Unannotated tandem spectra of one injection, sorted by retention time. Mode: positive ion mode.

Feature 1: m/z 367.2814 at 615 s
{pic 134.9962 / 15; pic 159.1172 / 16; pic 184.0714 / 20; pic 203.0563 / 13; pic 206.9372 / 15; pic 265.2700 / 15; pic 277.2198 / 18; pic 297.8630 / 13; pic 299.1799 / 14; pic 320.2653 / 15; pic 321.2775 / 15; pic 324.2093 / 14; pic 325.2242 / 18; pic 349.2689 / 14; pic 356.6908 / 14; pic 365.0915 / 16; pic 365.1359 / 18; pic 367.2791 / 100}

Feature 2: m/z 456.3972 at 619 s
{pic 153.0853 / 15; pic 157.0031 / 14; pic 173.0932 / 17; pic 184.2056 / 14; pic 190.1246 / 20; pic 213.2311 / 21; pic 244.1726 / 100; pic 245.1781 / 18; pic 246.1700 / 22; pic 267.2779 / 48; pic 268.2827 / 29; pic 277.1006 / 14; pic 291.2200 / 13; pic 341.2373 / 23; pic 375.1188 / 13; pic 386.1924 / 13; pic 391.2423 / 13; pic 456.3980 / 81}

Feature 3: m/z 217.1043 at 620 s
{pic 119.0843 / 12; pic 128.9539 / 11; pic 130.9982 / 6; pic 149.0104 / 9; pic 169.9758 / 10; pic 174.7835 / 6; pic 175.9933 / 6; pic 176.0884 / 4; pic 196.9770 / 10; pic 199.1280 / 6; pic 201.0112 / 7; pic 217.1054 / 100}

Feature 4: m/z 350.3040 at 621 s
{pic 98.9853 / 10; pic 100.9712 / 7; pic 135.0009 / 10; pic 143.8115 / 9; pic 203.1755 / 10; pic 221.1205 / 9; pic 244.9027 / 10; pic 270.3050 / 10; pic 271.1203 / 11; pic 282.9586 / 8; pic 284.9170 / 11; pic 287.1216 / 7; pic 293.1829 / 9; pic 311.2021 / 7; pic 314.1793 / 10; pic 319.2014 / 8; pic 332.2062 / 8; pic 350.3015 / 100}

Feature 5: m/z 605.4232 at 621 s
{pic 107.0804 / 20; pic 134.9999 / 15; pic 156.9831 / 17; pic 183.1509 / 17; pic 194.9349 / 14; pic 208.0554 / 17; pic 239.1963 / 18; pic 263.0834 / 15; pic 314.9983 / 17; pic 409.9223 / 15; pic 416.8049 / 15; pic 481.2703 / 16; pic 490.3063 / 23; pic 539.9513 / 15; pic 562.3676 / 16; pic 583.6617 / 18; pic 602.8324 / 20; pic 605.4229 / 100}

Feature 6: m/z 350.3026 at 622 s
{pic 105.0696 / 12; pic 198.1434 / 13; pic 210.9677 / 11; pic 213.9468 / 10; pic 214.9202 / 9; pic 256.9030 / 9; pic 266.1427 / 9; pic 267.9379 / 9; pic 268.0617 / 8; pic 289.9341 / 9; pic 302.1754 / 14; pic 311.9362 / 10; pic 329.1228 / 11; pic 332.0974 / 7; pic 339.9921 / 10; pic 344.2991 / 11; pic 348.2552 / 7; pic 350.3048 / 100}

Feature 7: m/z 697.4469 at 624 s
{pic 110.9409 / 12; pic 184.0678 / 12; pic 230.9216 / 12; pic 337.2819 / 14; pic 375.9092 / 12; pic 401.2569 / 11; pic 415.2542 / 13; pic 418.7737 / 12; pic 449.9515 / 12; pic 505.3903 / 12; pic 550.8080 / 16; pic 634.3802 / 12; pic 640.1679 / 13; pic 646.3967 / 13; pic 659.0673 / 15; pic 675.0475 / 11; pic 695.4639 / 13; pic 697.4395 / 100}

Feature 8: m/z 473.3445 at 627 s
{pic 191.9900 / 26; pic 213.1644 / 16; pic 260.9154 / 19; pic 264.3179 / 17; pic 306.0252 / 34; pic 319.0768 / 18; pic 355.2077 / 20; pic 375.8706 / 12; pic 395.4379 / 13; pic 410.9584 / 13; pic 424.3759 / 17; pic 426.3214 / 15; pic 426.3543 / 15; pic 426.8147 / 14; pic 427.8226 / 17; pic 434.2890 / 13; pic 465.1100 / 14; pic 473.3425 / 100}

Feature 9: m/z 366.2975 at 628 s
{pic 120.0069 / 13; pic 174.0528 / 11; pic 184.0759 / 11; pic 213.0511 / 14; pic 238.1479 / 12; pic 248.9274 / 15; pic 253.0482 / 13; pic 258.1101 / 12; pic 264.2612 / 13; pic 269.0662 / 13; pic 281.2404 / 13; pic 293.8954 / 12; pic 323.1960 / 12; pic 326.0647 / 15; pic 327.2297 / 38; pic 338.2110 / 11; pic 344.2215 / 14; pic 366.2971 / 100}

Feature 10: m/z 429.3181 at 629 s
{pic 103.9526 / 6; pic 109.0686 / 6; pic 144.9881 / 6; pic 181.1686 / 6; pic 184.0759 / 6; pic 224.9694 / 6; pic 225.9376 / 6; pic 304.1992 / 6; pic 311.2947 / 40; pic 312.2936 / 12; pic 357.2323 / 6; pic 383.1750 / 6; pic 387.6995 / 6; pic 396.2734 / 7; pic 407.0904 / 5; pic 426.3132 / 7; pic 427.1437 / 8; pic 429.3180 / 100}

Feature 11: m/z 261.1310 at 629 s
{pic 127.8849 / 5; pic 131.0415 / 4; pic 145.8425 / 6; pic 203.1074 / 5; pic 203.1384 / 9; pic 205.1262 / 7; pic 219.1093 / 6; pic 221.1441 / 6; pic 223.1790 / 11; pic 232.1087 / 7; pic 256.9759 / 6; pic 259.1760 / 7; pic 259.2913 / 6; pic 261.1299 / 100}

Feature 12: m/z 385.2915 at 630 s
{pic 106.0634 / 8; pic 133.0999 / 10; pic 144.8899 / 8; pic 174.9126 / 7; pic 203.1387 / 8; pic 207.1149 / 7; pic 217.1270 / 8; pic 243.2207 / 8; pic 320.9818 / 12; pic 325.0343 / 8; pic 327.2281 / 7; pic 334.2662 / 7; pic 340.1464 / 7; pic 363.1587 / 9; pic 367.3616 / 9; pic 382.4004 / 7; pic 383.2647 / 7; pic 385.2923 / 100}

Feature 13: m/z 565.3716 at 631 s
{pic 185.1333 / 13; pic 214.1129 / 12; pic 272.1175 / 11; pic 312.3302 / 11; pic 325.1922 / 13; pic 352.3219 / 11; pic 359.9535 / 13; pic 362.9312 / 10; pic 381.2065 / 12; pic 398.1696 / 12; pic 410.8941 / 10; pic 427.3167 / 11; pic 487.3584 / 14; pic 542.3079 / 10; pic 562.3395 / 13; pic 563.3472 / 10; pic 563.5908 / 10; pic 565.3697 / 100}

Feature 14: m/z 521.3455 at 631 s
{pic 188.0721 / 13; pic 197.1167 / 14; pic 199.0915 / 13; pic 243.1152 / 12; pic 284.9306 / 12; pic 315.0019 / 13; pic 324.9123 / 12; pic 327.2194 / 14; pic 342.7574 / 12; pic 345.2157 / 15; pic 354.0611 / 12; pic 366.1534 / 13; pic 455.2314 / 14; pic 481.2531 / 14; pic 486.7918 / 15; pic 494.2673 / 14; pic 519.2851 / 13; pic 521.3455 / 100}

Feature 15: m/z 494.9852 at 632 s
{pic 127.0132 / 9; pic 165.0919 / 9; pic 171.0023 / 8; pic 191.9941 / 46; pic 192.0283 / 11; pic 193.9898 / 8; pic 219.0037 / 9; pic 226.9619 / 8; pic 292.9887 / 9; pic 306.0179 / 21; pic 315.2491 / 12; pic 316.9830 / 10; pic 317.2098 / 10; pic 323.9945 / 9; pic 451.2571 / 9; pic 455.4862 / 12; pic 492.3091 / 8; pic 494.9879 / 100}

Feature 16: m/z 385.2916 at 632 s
{pic 175.1495 / 14; pic 242.9849 / 12; pic 258.9935 / 11; pic 276.2631 / 11; pic 294.1754 / 18; pic 294.9166 / 11; pic 312.3090 / 15; pic 314.9983 / 14; pic 317.8801 / 12; pic 327.2269 / 25; pic 328.9352 / 15; pic 346.2370 / 14; pic 355.2229 / 11; pic 360.2329 / 11; pic 361.1476 / 11; pic 383.2406 / 13; pic 383.3310 / 11; pic 385.2904 / 100}

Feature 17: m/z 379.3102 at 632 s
{pic 129.9616 / 7; pic 139.0122 / 7; pic 174.1317 / 10; pic 226.9679 / 7; pic 245.1083 / 8; pic 283.0792 / 10; pic 297.2143 / 7; pic 297.2521 / 8; pic 300.8761 / 7; pic 313.2101 / 10; pic 331.7603 / 9; pic 333.2118 / 7; pic 339.1927 / 8; pic 342.1644 / 7; pic 363.3256 / 8; pic 364.3657 / 8; pic 368.6711 / 9; pic 379.3105 / 100}

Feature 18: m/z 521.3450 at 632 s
{pic 142.0603 / 13; pic 156.0743 / 12; pic 176.1465 / 11; pic 259.1088 / 9; pic 262.0966 / 9; pic 264.2727 / 10; pic 319.2227 / 14; pic 322.2666 / 10; pic 353.6829 / 11; pic 364.8940 / 10; pic 373.9787 / 9; pic 381.1831 / 10; pic 403.9766 / 11; pic 431.9832 / 11; pic 479.2249 / 9; pic 518.4621 / 11; pic 519.3507 / 12; pic 521.3438 / 100}

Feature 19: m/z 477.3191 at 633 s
{pic 139.0285 / 10; pic 141.0515 / 9; pic 149.1294 / 10; pic 158.9992 / 12; pic 163.1211 / 11; pic 184.9490 / 9; pic 215.0981 / 12; pic 226.9048 / 10; pic 250.9724 / 10; pic 262.8832 / 9; pic 262.9574 / 10; pic 365.2891 / 12; pic 416.2563 / 9; pic 433.1739 / 15; pic 450.9904 / 10; pic 475.3262 / 25; pic 475.8043 / 17; pic 477.3143 / 100}

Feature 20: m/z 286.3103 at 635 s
{pic 145.1055 / 7; pic 155.0887 / 6; pic 157.0977 / 7; pic 163.1160 / 6; pic 182.0751 / 9; pic 189.1570 / 6; pic 193.9219 / 7; pic 194.0078 / 8; pic 200.1655 / 6; pic 203.0932 / 6; pic 214.9318 / 5; pic 219.8762 / 5; pic 263.8489 / 5; pic 265.2181 / 7; pic 268.2995 / 6; pic 269.2229 / 5; pic 284.3317 / 24; pic 286.3092 / 100}

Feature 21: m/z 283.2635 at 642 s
{pic 97.0624 / 7; pic 117.9363 / 7; pic 125.0918 / 6; pic 155.0891 / 11; pic 169.0045 / 7; pic 183.1109 / 7; pic 185.0307 / 7; pic 188.0887 / 10; pic 229.1593 / 8; pic 238.2651 / 7; pic 247.2383 / 11; pic 265.2595 / 8; pic 267.2678 / 3; pic 281.1876 / 6; pic 283.2648 / 100}

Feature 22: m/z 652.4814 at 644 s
{pic 126.1268 / 15; pic 189.0152 / 14; pic 264.2668 / 16; pic 266.1141 / 14; pic 309.1383 / 14; pic 311.1934 / 16; pic 342.2130 / 21; pic 353.2000 / 18; pic 354.2069 / 53; pic 355.2173 / 24; pic 372.2230 / 15; pic 437.2730 / 14; pic 465.2141 / 14; pic 597.4655 / 29; pic 598.4600 / 36; pic 650.4417 / 14; pic 650.4842 / 14; pic 652.4800 / 100}

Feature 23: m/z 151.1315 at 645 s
{pic 93.0703 / 3; pic 119.0730 / 2; pic 120.0811 / 8; pic 121.0842 / 3; pic 122.0995 / 3; pic 133.0831 / 3; pic 134.0962 / 39; pic 135.1044 / 100; pic 136.1076 / 11; pic 137.1109 / 2; pic 148.1117 / 3; pic 151.1308 / 26}

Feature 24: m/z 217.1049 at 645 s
{pic 97.9919 / 12; pic 112.9901 / 10; pic 131.0009 / 9; pic 147.9701 / 9; pic 158.9919 / 12; pic 174.0976 / 11; pic 182.0888 / 11; pic 188.0012 / 9; pic 188.0258 / 10; pic 188.1219 / 14; pic 197.0134 / 11; pic 202.0482 / 8; pic 204.1328 / 10; pic 206.0109 / 6; pic 217.1043 / 100}

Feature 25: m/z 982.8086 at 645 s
{pic 278.8960 / 13; pic 300.9592 / 14; pic 322.2670 / 24; pic 334.2773 / 13; pic 338.2411 / 32; pic 339.2369 / 13; pic 357.2455 / 14; pic 384.2430 / 67; pic 410.9588 / 12; pic 521.9076 / 14; pic 637.5095 / 16; pic 644.4811 / 14; pic 652.5089 / 12; pic 683.5211 / 100; pic 684.5270 / 57; pic 687.1290 / 13; pic 933.9902 / 15; pic 939.6246 / 12}

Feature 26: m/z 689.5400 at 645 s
{pic 120.9661 / 8; pic 125.0049 / 8; pic 172.1181 / 9; pic 184.0721 / 8; pic 275.0011 / 10; pic 278.9492 / 8; pic 280.1737 / 7; pic 310.1850 / 8; pic 322.2713 / 100; pic 323.2715 / 35; pic 324.2778 / 7; pic 338.2355 / 12; pic 344.2534 / 7; pic 364.2444 / 10; pic 388.1272 / 8; pic 389.2681 / 8; pic 687.4421 / 8; pic 687.5076 / 8}

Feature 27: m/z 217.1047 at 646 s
{pic 97.9879 / 12; pic 99.9758 / 10; pic 149.0128 / 10; pic 158.9642 / 11; pic 164.0910 / 12; pic 169.1232 / 10; pic 170.9788 / 8; pic 179.1092 / 6; pic 179.1811 / 9; pic 184.0246 / 8; pic 186.9955 / 6; pic 188.1402 / 12; pic 193.9497 / 9; pic 217.1058 / 100}

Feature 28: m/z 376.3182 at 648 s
{pic 127.0647 / 16; pic 150.9798 / 14; pic 167.0270 / 12; pic 167.0822 / 11; pic 193.9996 / 11; pic 196.1287 / 13; pic 220.9961 / 12; pic 228.9601 / 11; pic 239.1347 / 11; pic 254.1670 / 16; pic 257.0146 / 12; pic 265.0043 / 16; pic 286.9698 / 13; pic 313.1923 / 10; pic 336.2484 / 11; pic 350.1435 / 16; pic 374.3635 / 11; pic 376.3194 / 100}

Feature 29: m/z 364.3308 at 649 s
{pic 94.0419 / 19; pic 109.0478 / 11; pic 112.0526 / 19; pic 128.9855 / 10; pic 186.9410 / 11; pic 289.2568 / 10; pic 319.6779 / 15; pic 322.2691 / 37; pic 323.1245 / 13; pic 323.2779 / 17; pic 325.2171 / 19; pic 329.0217 / 13; pic 332.8376 / 10; pic 335.0124 / 12; pic 349.0012 / 10; pic 354.7540 / 13; pic 362.2413 / 21; pic 364.3307 / 100}

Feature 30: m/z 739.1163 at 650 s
{pic 116.0537 / 45; pic 118.0463 / 12; pic 172.1149 / 100; pic 173.1208 / 12; pic 196.1065 / 6; pic 244.9930 / 6; pic 316.9546 / 8; pic 386.3078 / 9; pic 401.0259 / 25; pic 402.0311 / 20; pic 403.0194 / 29; pic 419.0323 / 7; pic 420.0524 / 6; pic 421.0263 / 7; pic 441.2984 / 8; pic 442.3030 / 6; pic 645.0150 / 9; pic 739.1194 / 57}

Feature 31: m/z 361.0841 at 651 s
{pic 94.0392 / 13; pic 112.0499 / 17; pic 116.0520 / 40; pic 117.0516 / 12; pic 121.0404 / 19; pic 135.0057 / 11; pic 163.0678 / 15; pic 172.1164 / 100; pic 173.1165 / 59; pic 174.1124 / 11; pic 175.1205 / 12; pic 184.0652 / 14; pic 266.9811 / 12; pic 271.0155 / 12; pic 322.2708 / 11; pic 339.1377 / 14; pic 359.1949 / 10; pic 361.0793 / 68}

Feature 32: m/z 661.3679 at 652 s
{pic 116.0502 / 7; pic 172.1158 / 27; pic 173.1223 / 7; pic 174.1317 / 6; pic 319.2263 / 9; pic 322.2692 / 100; pic 323.2782 / 23; pic 327.2338 / 6; pic 361.0825 / 31; pic 362.0862 / 13; pic 363.0786 / 9; pic 378.2746 / 8; pic 425.9478 / 7; pic 494.1434 / 8; pic 561.4290 / 7; pic 657.2296 / 7; pic 658.9348 / 7; pic 659.6912 / 8}

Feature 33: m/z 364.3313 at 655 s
{pic 94.0400 / 30; pic 112.0514 / 29; pic 121.0339 / 8; pic 126.0059 / 9; pic 150.9065 / 7; pic 168.0380 / 12; pic 178.1305 / 8; pic 205.8966 / 9; pic 224.1732 / 12; pic 266.2824 / 10; pic 307.2127 / 10; pic 321.7167 / 8; pic 322.2754 / 22; pic 323.1497 / 8; pic 323.2001 / 7; pic 325.2137 / 8; pic 338.3649 / 8; pic 364.3310 / 100}

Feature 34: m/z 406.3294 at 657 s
{pic 112.9604 / 13; pic 123.1139 / 13; pic 127.0019 / 13; pic 146.8874 / 13; pic 184.0741 / 74; pic 184.9437 / 13; pic 185.0784 / 17; pic 225.8928 / 14; pic 256.0870 / 14; pic 264.2671 / 38; pic 326.2085 / 13; pic 350.3894 / 13; pic 357.1985 / 12; pic 359.0515 / 13; pic 363.7922 / 15; pic 373.7593 / 14; pic 398.3521 / 12; pic 406.3260 / 100}

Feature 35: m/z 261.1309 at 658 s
{pic 98.9714 / 12; pic 111.0248 / 11; pic 112.9899 / 7; pic 135.0795 / 7; pic 143.0916 / 8; pic 165.9624 / 9; pic 184.9951 / 11; pic 190.1327 / 7; pic 190.9596 / 7; pic 194.9376 / 7; pic 222.1849 / 8; pic 228.0245 / 7; pic 229.2010 / 6; pic 233.1103 / 10; pic 245.0864 / 9; pic 248.1367 / 10; pic 258.9966 / 7; pic 261.1296 / 100}

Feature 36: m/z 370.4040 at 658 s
{pic 97.9721 / 7; pic 129.9910 / 7; pic 131.0826 / 7; pic 160.9248 / 6; pic 173.0958 / 8; pic 174.1894 / 8; pic 175.1968 / 7; pic 184.2055 / 8; pic 202.1272 / 6; pic 208.0295 / 8; pic 230.2434 / 11; pic 247.0282 / 6; pic 274.9447 / 6; pic 322.9170 / 7; pic 330.2430 / 6; pic 349.0161 / 8; pic 361.2458 / 8; pic 370.4026 / 100}

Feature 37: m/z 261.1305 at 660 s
{pic 131.0460 / 12; pic 133.1022 / 11; pic 135.0031 / 7; pic 135.1165 / 13; pic 144.0216 / 8; pic 151.0311 / 9; pic 174.9862 / 11; pic 179.0000 / 6; pic 180.0800 / 13; pic 204.1440 / 11; pic 218.0240 / 10; pic 218.9359 / 10; pic 219.2216 / 4; pic 245.2266 / 7; pic 259.1984 / 10; pic 259.2817 / 7; pic 261.1300 / 100}

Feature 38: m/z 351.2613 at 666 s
{pic 104.1049 / 12; pic 125.0070 / 9; pic 127.0916 / 11; pic 156.1364 / 12; pic 157.1387 / 11; pic 158.1372 / 10; pic 167.9941 / 16; pic 178.9095 / 9; pic 207.1807 / 9; pic 231.0124 / 9; pic 260.9540 / 11; pic 313.2768 / 8; pic 331.2957 / 9; pic 340.3775 / 13; pic 343.2917 / 8; pic 349.0964 / 14; pic 349.1793 / 15; pic 351.2625 / 100}

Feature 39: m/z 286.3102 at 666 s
{pic 93.0709 / 12; pic 97.1014 / 13; pic 121.0970 / 12; pic 122.0980 / 9; pic 123.1183 / 12; pic 149.9959 / 12; pic 156.1414 / 9; pic 157.0990 / 10; pic 193.9996 / 12; pic 201.1325 / 12; pic 214.1710 / 9; pic 216.0654 / 16; pic 220.9310 / 11; pic 234.0197 / 11; pic 243.0158 / 10; pic 271.2317 / 9; pic 284.3227 / 10; pic 286.3090 / 100}

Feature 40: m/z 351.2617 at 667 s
{pic 183.0297 / 12; pic 184.0759 / 8; pic 197.9753 / 9; pic 205.9364 / 12; pic 210.9821 / 11; pic 218.0034 / 8; pic 234.9309 / 8; pic 248.9116 / 8; pic 256.2685 / 9; pic 276.1637 / 10; pic 311.1634 / 11; pic 331.2057 / 8; pic 333.2916 / 10; pic 349.0941 / 8; pic 349.1781 / 10; pic 349.1903 / 9; pic 349.1998 / 19; pic 351.2609 / 100}

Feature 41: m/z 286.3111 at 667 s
{pic 123.1205 / 14; pic 127.0737 / 10; pic 132.8543 / 9; pic 133.0034 / 8; pic 147.1118 / 11; pic 171.1193 / 11; pic 193.9940 / 11; pic 201.1635 / 18; pic 214.1651 / 12; pic 225.1724 / 14; pic 231.1848 / 9; pic 243.1771 / 9; pic 246.1000 / 13; pic 257.1486 / 12; pic 265.1047 / 8; pic 270.2361 / 13; pic 271.1202 / 9; pic 286.3106 / 100}

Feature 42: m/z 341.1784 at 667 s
{pic 111.9831 / 10; pic 129.9888 / 9; pic 147.0466 / 10; pic 156.1337 / 11; pic 166.0317 / 10; pic 180.0987 / 10; pic 191.0696 / 11; pic 205.0538 / 11; pic 215.9308 / 10; pic 241.0775 / 10; pic 263.9653 / 9; pic 266.1784 / 10; pic 285.0984 / 10; pic 292.2260 / 10; pic 298.2238 / 12; pic 303.2243 / 10; pic 303.2303 / 9; pic 341.1765 / 100}

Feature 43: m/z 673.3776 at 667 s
{pic 156.1365 / 25; pic 157.1431 / 11; pic 165.0740 / 10; pic 338.1487 / 11; pic 345.1035 / 58; pic 346.1084 / 52; pic 347.1024 / 100; pic 347.1949 / 19; pic 348.1035 / 85; pic 349.0996 / 23; pic 351.2605 / 62; pic 352.2598 / 12; pic 493.7892 / 10; pic 494.6741 / 10; pic 519.8721 / 12; pic 535.5149 / 17; pic 587.8665 / 10; pic 671.4031 / 17}

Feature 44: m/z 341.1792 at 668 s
{pic 115.0065 / 11; pic 136.0829 / 10; pic 153.0212 / 9; pic 157.0204 / 12; pic 165.0561 / 11; pic 184.0759 / 10; pic 187.1615 / 13; pic 202.0339 / 11; pic 224.0599 / 9; pic 229.1588 / 9; pic 233.0724 / 11; pic 233.9467 / 10; pic 241.0528 / 10; pic 291.1180 / 11; pic 293.1419 / 12; pic 307.2230 / 12; pic 327.7126 / 12; pic 341.1771 / 100}

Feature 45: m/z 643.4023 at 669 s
{pic 156.1362 / 25; pic 157.1377 / 11; pic 252.8773 / 10; pic 267.2217 / 10; pic 292.9477 / 10; pic 311.2020 / 10; pic 322.2700 / 17; pic 323.1855 / 12; pic 341.1790 / 100; pic 342.1807 / 28; pic 343.1870 / 11; pic 345.1066 / 62; pic 346.1096 / 12; pic 347.1034 / 12; pic 347.2116 / 18; pic 377.7481 / 12; pic 477.3749 / 13; pic 502.9102 / 12}

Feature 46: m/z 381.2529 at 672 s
{pic 136.9269 / 8; pic 184.0731 / 8; pic 198.9678 / 9; pic 220.1360 / 11; pic 239.0454 / 9; pic 257.1103 / 9; pic 290.9278 / 12; pic 295.1898 / 8; pic 301.2040 / 9; pic 302.1995 / 8; pic 335.1835 / 9; pic 335.2600 / 8; pic 341.2040 / 8; pic 359.2097 / 9; pic 365.3196 / 8; pic 379.2310 / 12; pic 379.2868 / 13; pic 381.2547 / 100}

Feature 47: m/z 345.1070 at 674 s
{pic 105.0329 / 7; pic 125.0982 / 7; pic 154.0742 / 7; pic 155.0738 / 8; pic 156.1364 / 7; pic 163.0750 / 7; pic 184.0766 / 15; pic 185.0763 / 7; pic 213.0046 / 8; pic 250.2573 / 7; pic 253.9703 / 8; pic 256.2590 / 7; pic 279.0918 / 7; pic 303.1691 / 8; pic 304.2470 / 7; pic 331.1949 / 8; pic 343.2235 / 100; pic 345.1100 / 22}

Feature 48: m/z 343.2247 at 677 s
{pic 98.9811 / 9; pic 124.9958 / 7; pic 130.9685 / 7; pic 133.0929 / 8; pic 165.1430 / 7; pic 174.0213 / 9; pic 186.0902 / 9; pic 229.2070 / 7; pic 240.2254 / 8; pic 250.2541 / 9; pic 264.2661 / 10; pic 272.9353 / 7; pic 304.2588 / 13; pic 305.2567 / 7; pic 324.2845 / 7; pic 341.2040 / 8; pic 341.2713 / 8; pic 343.2232 / 100}

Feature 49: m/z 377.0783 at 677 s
{pic 105.0675 / 5; pic 156.1418 / 5; pic 166.9381 / 4; pic 171.9717 / 8; pic 214.0137 / 5; pic 217.0904 / 4; pic 290.9855 / 7; pic 294.8993 / 4; pic 297.9557 / 4; pic 317.1828 / 4; pic 332.1770 / 4; pic 334.2114 / 4; pic 339.1631 / 4; pic 340.2746 / 5; pic 356.3563 / 5; pic 374.2979 / 6; pic 375.3031 / 11; pic 377.0774 / 100}

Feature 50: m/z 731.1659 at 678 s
{pic 109.1019 / 4; pic 127.0019 / 4; pic 177.1119 / 4; pic 184.0730 / 15; pic 189.9791 / 4; pic 308.2949 / 4; pic 309.2006 / 4; pic 374.3016 / 16; pic 375.3043 / 11; pic 377.0780 / 100; pic 378.0781 / 18; pic 379.0742 / 21; pic 380.0796 / 6; pic 393.0473 / 4; pic 394.6864 / 3; pic 559.8596 / 4; pic 589.5519 / 4; pic 709.0496 / 4}

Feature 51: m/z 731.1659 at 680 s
{pic 184.0733 / 63; pic 185.0752 / 17; pic 186.0732 / 18; pic 230.1271 / 15; pic 309.2988 / 15; pic 375.3065 / 33; pic 377.0775 / 63; pic 379.0727 / 30; pic 413.2737 / 15; pic 417.2781 / 61; pic 419.2670 / 19; pic 421.2620 / 15; pic 421.3375 / 100; pic 426.3176 / 15; pic 591.5672 / 21; pic 592.5432 / 18; pic 688.8881 / 18; pic 728.4205 / 18}

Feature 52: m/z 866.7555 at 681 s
{pic 162.9993 / 8; pic 184.0733 / 9; pic 336.2859 / 100; pic 337.2890 / 41; pic 379.0143 / 9; pic 547.5717 / 8; pic 553.4601 / 98; pic 554.4576 / 20; pic 555.4641 / 17; pic 604.9944 / 10; pic 616.1672 / 9; pic 649.9135 / 10; pic 716.4193 / 8; pic 758.2534 / 8; pic 774.9437 / 10; pic 781.0944 / 8; pic 789.2250 / 11; pic 793.9116 / 9}

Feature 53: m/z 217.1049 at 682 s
{pic 97.9938 / 14; pic 98.9972 / 7; pic 102.0561 / 12; pic 104.0054 / 10; pic 112.0063 / 10; pic 128.9856 / 10; pic 137.1040 / 7; pic 174.9925 / 12; pic 176.9742 / 10; pic 177.0192 / 4; pic 185.0276 / 12; pic 186.1311 / 13; pic 195.0128 / 8; pic 214.1128 / 13; pic 217.1047 / 100}

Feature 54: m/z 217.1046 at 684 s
{pic 110.9725 / 8; pic 130.9982 / 8; pic 135.0032 / 10; pic 157.0954 / 9; pic 174.8941 / 7; pic 194.1216 / 12; pic 204.1384 / 6; pic 215.1158 / 10; pic 217.1041 / 100}

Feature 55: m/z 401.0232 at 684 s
{pic 115.0834 / 9; pic 116.0525 / 10; pic 117.0581 / 11; pic 131.9750 / 9; pic 154.9698 / 9; pic 172.1158 / 76; pic 175.1442 / 9; pic 184.0773 / 15; pic 208.0497 / 10; pic 262.9286 / 12; pic 355.3317 / 11; pic 356.6835 / 10; pic 359.7194 / 11; pic 361.0844 / 100; pic 362.0811 / 18; pic 363.0918 / 13; pic 398.3323 / 9; pic 399.2623 / 10}

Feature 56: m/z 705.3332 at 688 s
{pic 116.0521 / 5; pic 156.1382 / 4; pic 172.1139 / 10; pic 184.0741 / 2; pic 363.0802 / 2; pic 367.2388 / 100; pic 368.2411 / 20; pic 369.2361 / 9}

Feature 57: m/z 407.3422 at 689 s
{pic 116.0521 / 6; pic 125.0018 / 7; pic 182.0861 / 10; pic 184.0751 / 32; pic 186.0795 / 6; pic 234.1965 / 8; pic 249.1096 / 7; pic 264.2704 / 16; pic 265.2720 / 10; pic 303.9737 / 8; pic 342.1865 / 7; pic 355.1104 / 7; pic 367.2377 / 97; pic 368.2402 / 31; pic 398.3308 / 7; pic 399.3379 / 7; pic 405.3507 / 7; pic 407.3426 / 100}

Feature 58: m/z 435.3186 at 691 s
{pic 155.9649 / 7; pic 162.9484 / 8; pic 178.9761 / 8; pic 184.0759 / 7; pic 185.1305 / 8; pic 186.0659 / 7; pic 225.9794 / 12; pic 267.8761 / 8; pic 282.2807 / 9; pic 301.2041 / 7; pic 310.1532 / 7; pic 325.0054 / 8; pic 367.2437 / 11; pic 380.2666 / 7; pic 417.3292 / 7; pic 422.8154 / 8; pic 432.3462 / 7; pic 435.3173 / 100}

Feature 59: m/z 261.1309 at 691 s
{pic 197.1055 / 8; pic 203.1443 / 6; pic 207.0977 / 6; pic 221.0701 / 8; pic 224.9396 / 9; pic 261.1300 / 100}

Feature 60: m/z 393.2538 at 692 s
{pic 102.0339 / 11; pic 112.9984 / 13; pic 124.9981 / 12; pic 150.0251 / 18; pic 158.9917 / 11; pic 182.7848 / 14; pic 184.0748 / 20; pic 190.9734 / 13; pic 264.2758 / 17; pic 267.1078 / 12; pic 268.9683 / 12; pic 301.2904 / 11; pic 354.2294 / 12; pic 360.0175 / 11; pic 375.3538 / 11; pic 390.2823 / 15; pic 391.2898 / 13; pic 393.2550 / 100}

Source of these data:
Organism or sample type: Streptococcus gordonii
Acquired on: maXis
Sample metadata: material: biofilm extract
Dataset: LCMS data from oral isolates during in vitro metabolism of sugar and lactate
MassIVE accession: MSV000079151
